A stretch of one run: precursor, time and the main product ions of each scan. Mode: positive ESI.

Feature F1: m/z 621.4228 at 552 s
[74.0970; 999 | 147.1858; 120 | 183.1623; 500 | 185.1596; 143]

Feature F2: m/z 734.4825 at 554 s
[74.0971; 999 | 147.1850; 86 | 183.1625; 515 | 185.1592; 462 | 220.2243; 81 | 220.2499; 49]

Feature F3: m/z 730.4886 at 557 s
[74.0970; 999 | 147.1855; 127 | 183.1622; 802 | 185.1591; 168 | 217.0234; 148 | 292.2268; 42]

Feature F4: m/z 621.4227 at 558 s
[74.0970; 999 | 147.1857; 119 | 183.1623; 536 | 185.1593; 126 | 219.8251; 80]

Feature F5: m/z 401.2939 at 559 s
[74.0970; 999 | 80.9485; 42 | 183.1622; 104 | 343.1320; 100]

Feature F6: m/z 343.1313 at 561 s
[74.0968; 59 | 77.0058; 69 | 95.0162; 160 | 95.0858; 86 | 109.1017; 57 | 151.1366; 56 | 343.1313; 999]

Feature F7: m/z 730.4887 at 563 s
[74.0970; 999 | 147.1854; 136 | 183.1623; 899 | 185.1592; 172]

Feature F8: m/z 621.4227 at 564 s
[74.0970; 999 | 147.1859; 109 | 183.1622; 515 | 185.1590; 98 | 219.8285; 73]

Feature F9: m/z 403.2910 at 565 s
[74.0971; 999 | 147.1854; 48 | 183.1617; 85 | 217.2426; 210 | 284.2659; 110 | 343.1306; 63 | 375.1683; 186 | 398.1819; 102]

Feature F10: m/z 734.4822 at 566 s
[74.0970; 999 | 147.1859; 97 | 183.1622; 429 | 185.1591; 374 | 222.7820; 69 | 546.5356; 43]

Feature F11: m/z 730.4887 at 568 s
[74.0970; 999 | 147.1855; 164 | 183.1623; 928 | 185.1591; 170 | 292.2273; 49]

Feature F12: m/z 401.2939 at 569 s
[74.0970; 999 | 80.9484; 56 | 147.1853; 41 | 183.1619; 100 | 343.1313; 116]

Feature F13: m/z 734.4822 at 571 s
[74.0970; 999 | 96.9420; 40 | 147.1855; 135 | 183.1624; 593 | 185.1594; 557]

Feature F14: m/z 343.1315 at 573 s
[95.0163; 47 | 131.0491; 203 | 145.1030; 60 | 157.1025; 51 | 179.1069; 78 | 199.1124; 60 | 212.0956; 54 | 303.3163; 74 | 311.1642; 104 | 343.1319; 999]

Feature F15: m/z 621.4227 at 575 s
[74.0970; 999 | 147.1860; 95 | 183.1622; 503 | 185.1596; 105]

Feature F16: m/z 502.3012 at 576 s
[57.0706; 128 | 74.0970; 999 | 91.1112; 58 | 500.7800; 62]

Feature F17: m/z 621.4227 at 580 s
[74.0970; 999 | 147.1857; 122 | 183.1623; 556 | 185.1590; 165]

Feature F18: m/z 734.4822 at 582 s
[56.9283; 44 | 74.0970; 999 | 147.1857; 155 | 183.1624; 573 | 185.1594; 551 | 217.2747; 283 | 419.9988; 48 | 467.8336; 42 | 529.9608; 44 | 662.6102; 41]

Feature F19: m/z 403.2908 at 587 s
[74.0970; 999 | 183.1619; 85 | 185.1589; 42 | 218.1171; 58 | 218.1429; 117 | 343.1294; 116 | 375.1689; 389 | 398.1836; 133]

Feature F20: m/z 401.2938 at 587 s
[74.0970; 999 | 80.9481; 71 | 147.1850; 49 | 183.1622; 108 | 343.1312; 384 | 401.2883; 160]

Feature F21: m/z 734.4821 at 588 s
[74.0970; 999 | 147.1856; 120 | 161.0343; 43 | 179.1785; 42 | 183.1620; 521 | 185.1592; 523 | 303.3366; 78 | 405.2847; 49]

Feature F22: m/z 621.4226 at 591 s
[74.0970; 999 | 147.1854; 109 | 183.1623; 474 | 185.1586; 110 | 621.4181; 409]

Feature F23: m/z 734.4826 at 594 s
[74.0971; 999 | 128.0517; 42 | 147.1853; 123 | 183.1624; 500 | 185.1590; 492 | 218.9885; 157 | 447.3855; 44]

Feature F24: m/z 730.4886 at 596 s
[74.0970; 999 | 147.1858; 140 | 183.1623; 789 | 185.1593; 164 | 218.0837; 90]

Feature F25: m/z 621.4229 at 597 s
[74.0970; 999 | 147.1858; 85 | 183.1622; 402 | 185.1589; 109 | 217.9758; 55 | 218.0029; 56]

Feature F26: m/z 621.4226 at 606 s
[74.0970; 999 | 147.1857; 103 | 183.1622; 540 | 185.1597; 138]

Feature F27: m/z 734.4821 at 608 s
[74.0970; 999 | 80.9484; 72 | 147.1854; 127 | 183.1626; 394 | 185.1590; 356 | 219.8438; 142 | 303.3304; 52 | 318.8460; 41 | 624.0594; 41]

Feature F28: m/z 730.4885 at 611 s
[74.0970; 999 | 147.1856; 152 | 183.1623; 869 | 185.1596; 163 | 292.2271; 54]

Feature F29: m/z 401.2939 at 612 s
[74.0970; 999 | 80.9481; 48 | 147.1850; 40 | 183.1630; 136 | 343.1310; 130]

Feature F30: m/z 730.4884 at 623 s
[74.0970; 999 | 147.1858; 131 | 183.1623; 892 | 185.1595; 140 | 217.8269; 95]

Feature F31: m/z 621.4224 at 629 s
[74.0970; 999 | 147.1856; 115 | 183.1622; 480 | 185.1594; 112 | 218.1052; 77]

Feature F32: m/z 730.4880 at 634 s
[74.0970; 999 | 147.1857; 131 | 183.1623; 854 | 185.1594; 170]

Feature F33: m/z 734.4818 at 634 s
[74.0970; 999 | 147.1858; 130 | 183.1622; 542 | 184.1669; 40 | 185.1592; 524 | 217.0597; 191]

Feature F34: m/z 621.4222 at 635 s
[74.0970; 999 | 147.1857; 114 | 183.1623; 514 | 185.1592; 126]

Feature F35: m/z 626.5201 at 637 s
[57.0706; 120 | 74.0970; 999]

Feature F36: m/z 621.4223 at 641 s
[74.0970; 999 | 147.1857; 90 | 183.1622; 543 | 185.1591; 115 | 219.1167; 49]

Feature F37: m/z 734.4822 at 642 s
[74.0970; 999 | 80.9480; 51 | 147.1855; 166 | 183.1622; 550 | 185.1592; 539 | 294.2249; 56]

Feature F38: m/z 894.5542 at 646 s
[74.0970; 772 | 147.1848; 161 | 183.1622; 999 | 185.1592; 322 | 292.2289; 70 | 401.2943; 90 | 403.2926; 179]

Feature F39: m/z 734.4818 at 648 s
[74.0970; 999 | 147.1857; 129 | 183.1622; 422 | 185.1593; 386]

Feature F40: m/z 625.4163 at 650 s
[74.0970; 999 | 75.1002; 51 | 147.1854; 112 | 183.1623; 273 | 185.1594; 356 | 217.1754; 143]

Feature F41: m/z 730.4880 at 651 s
[74.0970; 999 | 147.1855; 141 | 183.1622; 875 | 185.1592; 170 | 292.2282; 44]

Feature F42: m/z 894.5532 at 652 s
[74.0970; 756 | 147.1857; 154 | 183.1622; 999 | 185.1595; 342 | 217.8869; 45 | 292.2285; 79 | 294.2260; 49 | 401.2944; 169 | 403.2912; 240 | 405.2884; 57]

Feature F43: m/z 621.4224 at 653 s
[74.0970; 999 | 147.1855; 110 | 183.1622; 561 | 185.1592; 142]

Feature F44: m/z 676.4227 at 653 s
[57.0707; 41 | 74.0970; 999 | 147.1857; 100 | 183.1624; 400 | 185.1594; 243 | 533.6407; 40]

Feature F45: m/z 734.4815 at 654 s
[74.0970; 999 | 147.1855; 151 | 183.1622; 628 | 184.1655; 41 | 185.1593; 601 | 294.2242; 43]

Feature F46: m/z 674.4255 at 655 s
[74.0970; 999 | 147.1854; 109 | 183.1622; 587 | 185.1594; 127 | 219.1293; 131 | 613.7752; 41]

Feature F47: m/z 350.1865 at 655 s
[74.0970; 999 | 80.9484; 67 | 96.0788; 186 | 132.0552; 680 | 217.1777; 223 | 217.2032; 60 | 303.3175; 55 | 322.2600; 133 | 340.2696; 133]

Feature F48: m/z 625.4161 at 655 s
[74.0970; 999 | 147.1854; 129 | 183.1623; 346 | 185.1593; 406 | 217.7660; 109]

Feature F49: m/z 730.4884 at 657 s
[74.0970; 999 | 147.1856; 134 | 183.1622; 796 | 185.1593; 146]

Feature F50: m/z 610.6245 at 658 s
[57.0706; 46 | 74.0971; 447 | 104.1158; 42 | 123.9909; 42 | 281.2953; 280 | 282.2794; 999 | 299.3054; 268 | 303.3198; 73 | 474.9102; 43 | 537.5332; 66]

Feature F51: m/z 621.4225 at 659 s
[74.0970; 999 | 147.1857; 92 | 183.1622; 508 | 185.1592; 126]

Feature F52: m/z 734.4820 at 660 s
[74.0970; 999 | 147.1855; 150 | 183.1623; 505 | 185.1593; 463 | 218.8525; 41 | 218.8784; 58]

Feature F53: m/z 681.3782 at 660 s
[74.0970; 999 | 132.0552; 585 | 134.0521; 269 | 183.1621; 101 | 185.1597; 47 | 205.1439; 86 | 241.1210; 56 | 243.1186; 48 | 303.3463; 70 | 352.1819; 58]

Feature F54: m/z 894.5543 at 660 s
[74.0970; 999 | 147.1855; 142 | 157.1679; 62 | 183.1624; 993 | 185.1591; 375 | 381.6967; 63 | 401.2911; 91 | 403.2891; 175 | 576.1124; 67 | 729.7842; 80]

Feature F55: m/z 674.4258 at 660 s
[74.0971; 999 | 147.1850; 108 | 183.1625; 620 | 185.1590; 94 | 219.1142; 200 | 292.2286; 47 | 303.3278; 48 | 368.6522; 47]

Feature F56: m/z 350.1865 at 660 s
[74.0970; 999 | 80.9482; 67 | 96.0790; 141 | 132.0553; 549 | 269.0078; 40 | 303.3367; 49]

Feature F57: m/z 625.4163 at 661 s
[74.0970; 999 | 147.1858; 108 | 183.1626; 292 | 185.1592; 452]

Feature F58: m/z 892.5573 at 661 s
[74.0971; 731 | 147.1856; 182 | 183.1623; 999 | 185.1596; 161 | 217.7523; 74 | 217.7787; 104 | 292.2279; 65 | 303.3263; 44 | 401.2934; 195 | 403.2915; 164]

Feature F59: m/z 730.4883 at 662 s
[74.0970; 999 | 147.1855; 144 | 183.1622; 878 | 185.1593; 166 | 292.2287; 47]

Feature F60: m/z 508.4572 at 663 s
[57.0705; 109 | 74.0971; 999 | 217.2388; 191 | 303.3250; 42]

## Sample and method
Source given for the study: environmental samples
Instrument: Q Exactive
Preparation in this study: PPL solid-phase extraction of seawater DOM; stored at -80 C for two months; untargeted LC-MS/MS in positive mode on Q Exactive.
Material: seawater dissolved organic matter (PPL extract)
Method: LC-MS/MS positive mode, Q Exactive
Setting: shipboard incubation experiment
Dataset: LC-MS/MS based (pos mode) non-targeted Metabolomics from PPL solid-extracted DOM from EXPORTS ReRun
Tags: dom, EXPORTS, Marine Metabolomics
